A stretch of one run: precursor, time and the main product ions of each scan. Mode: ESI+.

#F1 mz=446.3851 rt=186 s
446.3870:100 429.2648:47 59.0630:23 411.3541:17 405.3318:12 369.3625:12 177.1107:11 429.3730:9 390.3511:8 101.0547:4 60.0632:3 59.0740:3 60.0703:2

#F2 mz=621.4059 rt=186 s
612.8907:100 621.4028:70 247.2062:9 561.2252:9 549.8106:6 291.2335:5 613.4042:4 609.3455:4 561.2729:4 85.1017:3 71.0836:3

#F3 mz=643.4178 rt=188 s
643.4174:100 634.9041:100 571.8322:8 365.1302:5 165.0911:4 247.2088:4 291.2262:4 635.4277:4 258.3149:3 500.2430:3 291.2370:3 626.4023:3 256.3015:3

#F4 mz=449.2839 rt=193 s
367.2829:100 449.2872:38 389.2651:23 59.0623:22 104.9933:6 315.2283:6

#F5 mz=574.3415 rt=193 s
279.1584:100 149.0229:71 205.0857:40 296.1842:5

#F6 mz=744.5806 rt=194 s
744.5803:100 727.5598:15 684.5111:4 629.5417:4 354.3684:3 684.3821:3 400.2889:2 503.3191:2 313.3030:2 133.0901:2 354.3860:2 603.5273:2 177.1068:1 572.3757:1 742.2076:1 727.5011:1 727.5217:1 400.2202:1 726.5162:1 603.5585:1 127.1454:1 399.2974:1

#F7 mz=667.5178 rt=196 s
667.5163:100 309.2043:11 323.2246:10 282.3211:10 607.4907:4 607.3859:4 301.1350:3 607.5148:3 389.3333:2 631.6098:1 309.2252:1 383.2464:1 649.5179:1 219.0740:1

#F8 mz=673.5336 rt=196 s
329.2414:100 283.3177:14 367.2749:13 613.4885:8 282.3162:7 664.4573:5 638.4735:5 256.2956:4 282.3091:3

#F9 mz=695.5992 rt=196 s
351.3080:100 580.5387:23 686.9730:16 350.3140:12 329.2439:11 310.3017:10 350.2990:5 580.5200:4

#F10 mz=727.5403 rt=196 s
667.5185:100 727.5510:25 342.3752:21 309.2112:14 443.2615:11 668.5159:11 443.2915:5 607.4868:4 383.2528:4 383.2401:4 309.1932:3

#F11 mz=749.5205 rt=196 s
749.5165:100 689.4887:51 689.5151:44 465.2473:36 508.2712:21 698.4130:18 367.2859:16 689.4602:14 691.1819:7 689.5576:7 426.1724:5 689.5742:5 615.4750:4 191.1461:4 251.0466:3 708.5069:2 696.4314:2 359.2899:2

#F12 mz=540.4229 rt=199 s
523.3993:100 253.1072:66 191.1066:53 165.0872:23 235.0954:20 505.0850:17 207.1036:17 211.0993:14 271.1202:12 523.4334:9 523.0874:9 482.4462:9 209.1188:8 505.3972:7 88.1154:7 489.0538:7 262.1173:6 210.1569:6 189.0914:6 400.9719:6 523.3432:6 281.0520:5 193.0858:5 217.0907:4 163.1091:4 145.0955:4 482.2137:4 424.3981:4 420.0131:4 235.1096:3 523.4628:3 149.0950:3 391.3530:3 223.0717:3 372.9669:3 121.1033:3

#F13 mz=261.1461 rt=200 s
98.9772:100 99.9784:52 158.9894:44 244.1863:24 160.0025:23 159.0324:23 201.0228:17 201.0658:13 163.1537:8 160.0407:8 201.0574:4 54.9895:3

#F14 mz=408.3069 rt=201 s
149.0232:100 391.2863:66 408.3048:29 250.1786:17 167.0343:16 221.1743:15 279.1600:10 266.1763:6 362.3009:5 261.1487:4 113.1321:4

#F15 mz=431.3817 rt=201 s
431.3829:100 414.3714:23 228.1910:12 393.1987:6 153.1360:6 343.1755:6 59.0720:5 59.0606:1

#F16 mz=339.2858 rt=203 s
339.2859:100 256.9658:10 59.0623:5 158.9941:5 219.0148:4 102.1280:3 256.1338:2 278.9460:2 219.0826:2 60.0671:2 279.0387:2 164.9234:2 60.0837:2 127.0846:2 321.3040:2 280.9167:2 256.0874:1 61.0877:1 322.1805:1 98.9751:1 114.9603:1 180.9767:1 95.0869:1 227.0863:1 102.0911:1 59.0805:1 171.0208:1 322.2844:1 123.0799:1 149.0182:1 109.0939:1 194.9247:1 311.3116:1 283.1754:1 281.1237:1 277.0445:1

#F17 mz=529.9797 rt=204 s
529.9802:100 256.2626:23 473.9159:23 140.1421:10 443.3076:2 58.0676:2 417.2952:1 474.4086:1 270.3175:1 257.2663:1

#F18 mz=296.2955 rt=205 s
149.0233:100 279.1600:21 205.0859:20 296.2947:14 121.0285:3

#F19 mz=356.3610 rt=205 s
338.3781:100 339.3329:36 338.3418:9 321.3156:7 86.0968:6 282.2881:5 268.2656:4 185.1327:4 59.0611:3 321.3016:3

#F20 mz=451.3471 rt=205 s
451.3519:100 59.0627:18 350.2470:13 60.0658:7 173.0787:3 433.3965:3 433.3833:2 301.1385:2 290.2968:2 88.1158:1 149.0184:1 433.4127:1 410.3113:1

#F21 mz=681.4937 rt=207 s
681.4907:100 664.4584:60 608.4042:12 672.9929:9 398.3008:8 397.2989:7 552.3275:7 496.2525:5 133.0846:4 607.3940:3 297.3066:3 496.2888:3 663.4459:2 177.1138:2 221.1388:2

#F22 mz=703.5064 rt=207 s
703.5056:100 363.2524:30 312.3623:13 313.3752:12 312.3711:8 312.3511:6 184.0716:5 521.4719:4 133.0832:3 313.3236:3 312.3174:3 695.0012:1 425.2111:1

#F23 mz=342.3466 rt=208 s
301.1418:100 284.2948:19 59.0621:17 282.3135:7 324.3576:7 99.0080:6 117.0168:6 324.3265:6 325.3114:4

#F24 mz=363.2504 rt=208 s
363.2499:100 251.1959:27 149.0246:7 251.1249:7 209.1484:6 346.3081:2 240.9916:2 138.9937:2 328.3007:1 328.2911:1 251.0416:1 346.2565:1 310.2393:1 217.9295:1 127.0653:1

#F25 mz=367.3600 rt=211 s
88.1124:100 89.1154:33 367.3634:28 322.3121:11 280.0979:3

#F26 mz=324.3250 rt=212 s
324.3258:100 149.0220:27 279.1608:23 205.0851:13 282.1844:4 306.2874:4 100.0804:3 263.9809:2 279.0951:2 307.2683:2 113.0657:1 241.1307:1 124.1130:1 223.1057:1 289.1613:1 83.0747:1 57.0712:1 242.2419:1 223.0881:1 197.1380:1 100.0731:1 88.1141:1

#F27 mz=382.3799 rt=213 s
382.3749:100 354.3736:15 324.3263:14 365.3454:11 364.3566:5 102.1288:5 103.1330:4 294.2849:4 308.2867:3 123.1114:2 322.1956:2 104.0688:2 326.3422:2 322.2336:2 364.3891:1 213.1220:1 322.9890:1 59.0640:1 365.2845:1 323.2390:1 365.3044:1 365.2686:1 183.1762:1 180.8873:1 88.1185:1 127.0868:1 301.1492:1 243.1841:1 200.1976:1 365.2167:1 347.3049:1 326.2950:1 130.1207:1 241.1469:1 236.9331:1 84.0831:1

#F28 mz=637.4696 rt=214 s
637.4695:100 340.3551:21 628.9474:6 628.9705:5 282.3114:4 133.0847:3 298.3051:2 299.3144:2 177.1100:2 301.1508:2 298.3221:2 117.0897:2 341.3454:2 340.3972:2 271.3266:2 89.0593:1 629.4723:1 574.3079:1 533.3624:1 340.4122:1 184.0708:1 221.1396:1 359.2970:1 635.4338:1 338.3439:1 296.3323:1 284.3274:1 496.4170:1 270.3157:1 472.8906:1 265.1620:1 413.2696:1 385.3847:1 338.9764:1 297.3330:1 626.0738:1

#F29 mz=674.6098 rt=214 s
284.3304:100 674.6088:85 282.3162:24 639.4749:22 283.3160:19 298.3086:17 391.2958:12 377.3094:8 657.5432:8 376.2485:8 545.3217:8 377.2602:7 657.4843:6 149.0198:5 323.1787:5 284.1858:4 489.2448:4 657.5107:4 295.2234:4 527.3086:4 391.2813:3 377.1203:3 377.3401:3 277.2103:3

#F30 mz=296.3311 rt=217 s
296.3314:100 149.0230:94 279.1579:16 205.0853:16 121.0287:3

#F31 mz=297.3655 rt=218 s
149.0226:100 150.0265:99 280.1654:45 206.0872:32 205.0862:13 83.0855:4 98.1053:4 121.0288:4 55.0604:3 111.1234:3 256.2611:3

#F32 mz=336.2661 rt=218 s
336.2696:100 253.1462:25 319.2900:19 318.3136:16 150.0208:10 319.1943:9 319.2170:9 137.0983:6 59.0624:5 111.0771:2 88.1200:2

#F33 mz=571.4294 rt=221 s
571.4310:100 562.9134:21 413.2657:16 301.1399:4 133.0866:4 177.1095:3 274.2480:3 302.1460:3 554.4448:3 413.2894:2 428.2732:2 554.4134:2 89.0616:2 561.1161:2 511.3163:2 199.1261:1 243.1563:1 527.2690:1 511.2620:1 293.2203:1 283.1797:1 436.7664:1 341.3335:1 155.0973:1 271.2772:1 458.2855:1 441.2660:1 221.1335:1 124.0843:1 333.7817:1 569.6169:1 181.1395:1 536.4712:1 59.0626:1

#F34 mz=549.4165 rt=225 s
549.4200:100 489.2534:100 270.3151:44 317.1054:38 271.3201:35 540.9059:16 204.9805:11 377.1332:10 385.3531:5 270.2712:5 505.1998:4 271.2752:4 271.2897:4 507.2653:4 177.1117:4 489.1451:3 160.9909:3

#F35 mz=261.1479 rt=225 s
98.9776:100 159.0329:63 140.0033:38 99.9824:35 141.0381:31 158.9945:27 135.0806:23 160.0384:22 142.0414:21 201.0592:18 107.0452:18 160.0028:16 141.0079:15 135.0732:15 244.1685:14 201.0228:12 242.9757:7 59.0618:3

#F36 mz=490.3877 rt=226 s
490.3846:100 100.1126:50 473.3052:44 455.3625:8 430.2514:5 361.1908:5

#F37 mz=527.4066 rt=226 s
527.4023:100 518.8885:22 133.0870:18 503.3274:10 302.1489:6 199.1296:5 71.0604:5 301.1377:5 518.9110:4 384.2324:3 135.0961:3 221.1336:3 467.1816:2 89.0632:1

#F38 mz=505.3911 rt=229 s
505.3866:100 496.8773:37 199.1201:6 503.2979:5 133.0926:4 385.3694:4 115.0895:4 177.1044:4 488.3135:4 470.3574:4 177.1275:3 321.9452:3 488.2215:3 133.0832:3 473.3820:3 57.0752:2 115.0853:2 391.2969:2 382.9851:2 488.3719:2 150.0313:2 149.0311:2 89.0609:1

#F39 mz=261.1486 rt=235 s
98.9767:100 158.9926:39 201.0616:35 141.0113:35 244.1394:33 99.9789:32 159.9989:25 160.0376:22 140.0021:20 159.0285:20 243.0249:14 202.1287:12 201.0226:10 200.0192:10 117.0695:9 244.1548:8 160.0111:7 149.0257:6 135.0845:6 54.9903:6 131.0803:6 200.0552:5 141.0371:4 59.0705:4 101.0209:4 84.0857:3

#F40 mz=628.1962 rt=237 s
371.1018:100 355.0707:86 628.1978:86 445.1193:24 223.0626:24 281.0500:17 341.0172:17 267.0000:17 429.0932:14 593.1585:10 297.0832:7 238.1499:5 611.1736:4 207.0316:4 553.4676:4 453.3696:3

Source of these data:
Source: Mus musculus
Material: dorsal root ganglia
Time: 16 weeks of age
Treatment: high-fat diet plus streptozotocin
Strain: C57BL/6
Dataset: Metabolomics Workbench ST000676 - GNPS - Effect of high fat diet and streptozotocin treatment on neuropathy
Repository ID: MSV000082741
